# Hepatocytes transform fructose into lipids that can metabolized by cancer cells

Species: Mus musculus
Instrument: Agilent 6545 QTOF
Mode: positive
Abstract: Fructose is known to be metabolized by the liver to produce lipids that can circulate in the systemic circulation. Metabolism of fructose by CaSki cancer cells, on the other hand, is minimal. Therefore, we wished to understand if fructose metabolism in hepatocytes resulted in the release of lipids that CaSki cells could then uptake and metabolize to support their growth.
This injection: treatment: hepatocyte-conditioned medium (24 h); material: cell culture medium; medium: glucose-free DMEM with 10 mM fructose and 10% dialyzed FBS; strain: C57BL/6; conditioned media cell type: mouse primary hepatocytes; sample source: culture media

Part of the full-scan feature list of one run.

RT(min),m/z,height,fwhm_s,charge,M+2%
18.56,585.4,6.4e2,7,-,-
18.83,792.6,9.6e2,5,-,-
18.83,736.5,4.2e3,6,1,14
18.83,1363.9,1.1e3,6,1,-
18.83,753.5,8.2e2,9,-,-
18.84,750.6,4.7e5,7,1,11
18.84,764.6,3.0e5,6,1,9
18.84,663.5,1.2e5,5,1,7
18.84,685.4,4.1e4,6,1,7
18.84,680.5,2.6e4,5,1,9
18.84,778.6,1.7e4,5,1,14
18.84,1347.9,7.7e3,5,1,-
18.84,707.5,5.4e3,6,1,-
18.84,701.4,4.3e3,9,1,16
18.85,1342.9,2.5e3,4,1,-
18.85,721.5,1.7e3,9,-,-
18.85,793.6,7.7e2,4,-,-
18.88,722.5,1.2e3,9,1,-
19.16,512.4,4.6e3,5,1,8
19.28,714.6,1.0e3,4,1,-
19.33,283.3,7.3e2,50,-,-
19.49,587.5,3.9e3,5,1,-
19.49,652.7,3.7e3,7,-,-
19.50,565.6,3.4e3,4,1,-
19.51,666.7,2.1e3,7,1,-
19.51,653.7,1.7e3,8,-,-
19.55,603.5,6.2e2,9,-,-
19.75,591.5,7.5e2,6,-,-
19.90,684.2,6.4e2,5,-,-
19.99,531.5,3.7e3,5,1,10
20.00,548.5,2.6e5,5,1,5
20.00,475.4,3.6e4,5,1,5
20.00,553.5,1.8e4,6,1,7
20.00,569.4,1.6e4,7,1,13
20.00,419.4,1.4e4,5,1,4
20.00,163.1,3.8e3,5,1,-
20.00,575.5,1.2e3,9,-,-
20.00,402.4,8.5e2,6,-,-
20.00,618.6,6.5e2,5,-,-
20.01,219.2,2.2e3,5,-,-
20.02,167.1,1.1e3,5,-,-
20.02,205.1,1.0e3,5,-,-
20.38,529.5,1.8e3,6,1,-
20.42,227.0,8.2e2,133,-,-
20.45,593.6,9.7e2,5,-,-
20.47,615.6,1.2e3,6,1,-
20.47,694.7,6.1e2,6,-,-
20.48,680.7,1.0e3,7,1,-
20.48,220.9,5.7e2,37,-,-
20.60,671.5,1.2e3,4,-,-
20.62,283.3,8.0e2,120,-,-
20.65,619.5,1.5e3,6,1,-
20.77,760.2,8.6e2,6,1,-
20.77,758.2,1.7e3,6,1,24
20.82,792.6,7.8e2,5,-,-
21.06,794.6,7.9e2,11,-,-
21.09,792.6,5.0e3,13,1,-
21.09,806.6,3.1e3,14,1,17
21.09,727.5,9.6e2,12,-,-
21.09,705.5,9.0e2,13,-,-
21.21,728.6,6.3e2,7,-,-
21.24,727.6,8.9e2,8,-,-
21.24,744.6,5.6e2,5,1,-
21.25,749.5,1.4e3,7,-,-
21.32,703.6,1.5e3,7,1,-
21.36,647.5,1.2e4,5,1,10
21.44,647.6,9.3e2,6,1,-
21.49,832.2,2.6e3,5,-,-
21.49,833.2,2.3e3,5,1,-
21.50,859.3,1.5e3,5,1,-
21.67,283.3,7.1e2,22,-,-
21.99,283.3,7.7e2,9,-,-
22.05,906.3,1.3e3,5,-,-
22.05,933.3,1.2e3,5,1,-
22.06,907.3,1.2e3,6,1,-
22.06,935.3,9.8e2,5,1,29
22.07,283.3,8.3e2,15,-,-
22.08,712.6,6.3e2,9,-,-
22.10,711.6,1.2e3,8,-,-
22.20,724.7,7.0e2,7,1,-
22.28,687.6,1.0e3,7,1,-
22.30,735.6,1.7e3,5,1,-
22.31,757.6,1.0e3,6,1,-
22.32,679.6,9.5e2,5,1,-
22.36,283.3,7.9e2,5,-,-
22.51,981.3,6.0e2,4,1,-
22.52,750.7,2.0e3,4,1,21
22.52,1008.3,8.6e2,5,1,-
22.52,1007.3,6.7e2,5,-,-
22.53,685.6,9.9e2,7,1,-
22.53,764.7,9.6e2,7,1,-
22.58,283.3,8.1e2,14,-,-
22.62,689.6,8.4e2,7,1,-
22.67,383.3,1.3e3,6,-,-
22.76,766.7,6.2e2,3,-,-
22.79,766.7,1.2e3,5,1,-
22.80,752.7,2.9e3,6,1,17
22.81,687.6,1.8e3,6,1,-
22.88,1082.3,6.4e2,5,1,-
22.89,1081.3,5.8e2,6,-,-
23.00,283.3,1.0e3,36,-,-
23.15,920.8,6.5e2,6,-,-
23.15,925.7,5.8e2,4,-,-
23.21,752.7,8.8e2,6,1,-
23.23,700.6,5.9e2,3,-,-
23.25,705.6,7.6e2,4,1,-
23.34,896.8,5.6e2,6,1,-
23.38,820.7,6.0e2,4,-,-
23.39,846.8,6.2e2,6,1,-
23.40,1231.3,6.6e2,4,1,-
23.43,872.8,8.5e2,5,1,-
23.44,877.7,6.2e2,5,1,-
23.49,896.8,5.9e2,5,-,-
23.58,283.3,1.1e3,29,-,-
23.64,898.8,6.8e2,5,1,-
23.68,822.8,1.2e3,6,1,-
23.68,1143.0,8.7e2,5,1,-
23.68,892.8,7.3e2,5,-,-
23.68,827.7,6.7e2,5,-,-
23.70,918.8,1.2e3,6,1,-
23.72,848.8,2.2e3,6,1,25
23.73,283.3,9.1e2,3,-,-
23.73,853.7,9.0e2,6,1,-
23.73,515.4,5.9e2,19,-,-
23.73,874.8,2.1e3,5,1,27
23.73,944.9,1.1e3,5,1,-
23.74,879.7,1.0e3,4,1,-
23.77,283.3,1.1e3,7,-,-
23.86,515.4,5.6e2,8,-,-
23.93,515.4,7.8e2,6,-,-
23.99,920.9,1.6e3,4,1,-
23.99,824.8,5.9e2,5,-,-
24.00,850.8,2.4e3,5,1,18
24.00,855.7,7.7e2,5,1,-
24.00,881.8,6.5e2,6,-,-
24.02,946.9,1.2e3,5,1,-
24.02,876.8,2.5e3,5,1,23
24.02,882.8,5.6e2,5,-,-
24.03,283.3,9.9e2,6,-,-
24.03,902.8,8.1e2,6,1,-
24.03,515.4,7.2e2,4,-,-
24.08,714.6,1.8e3,4,1,-
24.09,369.4,1.1e3,4,-,-
24.11,283.3,1.0e3,5,-,-
24.22,283.3,1.2e3,12,-,-
24.28,690.6,8.7e3,5,1,15
24.28,369.4,7.1e3,5,1,5
24.28,695.6,1.5e3,5,1,-
24.28,878.8,8.6e2,5,1,-
24.29,948.9,7.3e2,5,1,-
24.35,515.4,9.9e2,19,-,-
24.39,515.4,8.4e2,3,-,-
24.44,283.3,1.4e3,8,-,-
24.49,671.6,9.8e2,5,1,-
24.49,640.6,9.2e2,4,1,-
24.50,369.4,9.5e3,5,1,-
24.51,666.6,5.5e3,4,1,11
24.53,692.6,1.3e3,5,1,24
24.53,283.3,1.2e3,3,-,-
24.58,283.3,1.2e3,3,-,-
24.61,515.4,9.9e2,14,-,-
24.69,515.4,9.8e2,2,-,-
24.75,283.3,1.5e3,12,-,-
24.79,371.3,6.4e2,2,-,-
24.80,1324.2,9.7e2,4,1,-
24.80,161.1,7.1e2,5,-,-
24.81,668.6,1.1e4,4,1,10
24.81,1020.0,7.6e2,5,1,-
24.82,673.6,6.2e2,5,-,-
24.83,369.4,3.1e4,5,1,4
24.83,1298.2,9.5e2,4,1,-
24.83,284.3,6.4e2,22,-,-
24.85,283.3,1.5e3,21,-,-
24.85,642.6,1.0e3,5,1,-
24.85,338.3,8.0e2,27,-,-
24.95,515.4,1.2e3,8,-,-
24.96,239.2,6.3e2,30,-,-
25.08,862.9,7.7e2,4,1,-
25.16,369.4,7.2e2,6,-,-
25.28,890.9,2.5e3,5,1,23
25.28,283.3,1.1e3,9,-,-
25.33,478.4,5.9e2,100,-,-
25.36,283.3,1.0e3,4,-,-
25.38,515.4,1.6e3,24,-,-
25.49,283.3,1.1e3,14,-,-
25.53,515.4,1.4e3,11,-,-
25.65,515.4,1.4e3,8,-,-
25.72,283.3,1.3e3,9,-,-
25.78,239.2,6.0e2,5,-,-
25.80,515.4,1.3e3,7,-,-
25.86,239.2,5.7e2,7,-,-
25.95,283.3,1.2e3,4,-,-
26.03,283.3,8.8e2,4,-,-
26.08,283.3,9.4e2,4,-,-
26.22,515.4,1.5e3,33,-,-
26.29,283.3,1.0e3,14,-,-
26.66,283.3,1.0e3,18,-,-
26.84,283.3,9.7e2,3,-,-
